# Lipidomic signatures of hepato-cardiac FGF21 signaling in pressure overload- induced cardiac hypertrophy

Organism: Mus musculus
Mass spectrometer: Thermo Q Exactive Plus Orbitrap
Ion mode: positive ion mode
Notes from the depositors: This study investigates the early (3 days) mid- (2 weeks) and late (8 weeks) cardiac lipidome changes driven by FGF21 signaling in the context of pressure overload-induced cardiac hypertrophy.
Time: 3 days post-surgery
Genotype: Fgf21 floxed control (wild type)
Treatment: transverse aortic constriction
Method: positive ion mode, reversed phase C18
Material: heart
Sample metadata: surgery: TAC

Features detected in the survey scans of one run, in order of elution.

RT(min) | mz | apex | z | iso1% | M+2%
9.06 | 778.5764 | 1.2e6 | 1 | 49 | -
9.06 | 652.5126 | 9.8e5 | 1 | 46 | -
9.06 | 893.6529 | 2.7e5 | - | - | -
9.09 | 907.6898 | 3.9e5 | 1 | 72 | -
9.09 | 830.5651 | 3.3e5 | - | - | -
9.09 | 198.2607 | 2.8e5 | - | - | -
9.10 | 200.3746 | 9.4e5 | - | - | -
9.10 | 200.4977 | 6.3e5 | - | - | -
9.10 | 200.3720 | 6.0e5 | - | - | -
9.10 | 198.2633 | 5.0e5 | - | - | -
9.10 | 202.7746 | 5.0e5 | - | - | -
9.10 | 200.5020 | 4.7e5 | - | - | -
9.10 | 793.2821 | 3.7e5 | - | - | -
9.10 | 200.4952 | 3.6e5 | - | - | -
9.10 | 792.8155 | 3.5e5 | - | - | -
9.10 | 809.8373 | 3.4e5 | - | - | -
9.10 | 791.8171 | 3.3e5 | - | - | -
9.10 | 200.6251 | 3.0e5 | - | - | -
9.10 | 202.7720 | 2.9e5 | - | - | -
9.10 | 870.6582 | 2.6e5 | - | - | -
9.10 | 200.6209 | 1.8e5 | - | - | -
9.10 | 199.6144 | 1.7e5 | - | - | -
9.10 | 200.6190 | 1.4e5 | - | - | -
9.12 | 868.6522 | 1.1e6 | - | - | -
9.12 | 200.4995 | 4.6e5 | - | - | -
9.12 | 792.7971 | 4.0e5 | - | - | -
9.12 | 880.6387 | 3.3e5 | - | - | -
9.12 | 165.0696 | 2.1e5 | - | - | -
9.12 | 197.3899 | 2.0e5 | - | - | -
9.12 | 200.6289 | 1.4e5 | - | - | -
9.14 | 815.6126 | 6.9e5 | - | - | -
9.14 | 651.4849 | 3.5e5 | - | - | -
9.14 | 848.5952 | 3.2e5 | - | - | -
9.14 | 927.6786 | 2.8e5 | - | - | -
9.14 | 197.3918 | 2.4e5 | - | - | -
9.14 | 199.6157 | 2.0e5 | - | - | -
9.15 | 652.4933 | 5.9e5 | - | - | -
9.15 | 579.5342 | 4.0e5 | - | - | -
9.15 | 811.3534 | 3.6e5 | - | - | -
9.15 | 703.5744 | 1.7e5 | - | - | -
